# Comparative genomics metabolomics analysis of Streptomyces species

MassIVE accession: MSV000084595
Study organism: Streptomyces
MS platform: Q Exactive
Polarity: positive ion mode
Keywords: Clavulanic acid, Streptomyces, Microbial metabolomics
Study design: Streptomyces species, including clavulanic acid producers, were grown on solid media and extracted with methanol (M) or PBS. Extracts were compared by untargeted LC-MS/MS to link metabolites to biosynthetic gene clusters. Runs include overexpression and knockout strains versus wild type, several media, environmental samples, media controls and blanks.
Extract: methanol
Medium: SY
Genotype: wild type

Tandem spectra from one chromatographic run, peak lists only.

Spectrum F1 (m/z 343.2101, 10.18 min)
(70.0658 966),
(72.0815 891),
(79.0549 505),
(81.0705 964),
(84.0450 494),
(86.0970 924),
(91.0547 497),
(93.0704 732),
(95.0861 999),
(97.0653 720),
(97.1016 551),
(105.0703 550),
(107.0859 628),
(109.1015 817),
(116.0709 824),
(119.0857 491),
(123.0807 489),
(125.0963 715),
(130.0500 715),
(133.1013 604),
(137.0961 444),
(168.0479 508),
(196.0430 470),
(198.1319 459),
(202.0611 721),
(261.1848 522),
(289.1799 600),
(307.1897 496)

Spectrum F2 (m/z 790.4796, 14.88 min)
(81.0704 77),
(95.0862 84),
(109.1019 73),
(114.0870 42),
(115.1017 46),
(123.9670 42),
(127.0731 121),
(128.1071 58),
(164.9396 49),
(177.0907 139),
(224.0149 57),
(356.1359 46),
(401.3324 54),
(510.7882 56),
(603.6665 55),
(626.8289 60),
(661.7260 57),
(772.4554 72),
(790.4790 999)
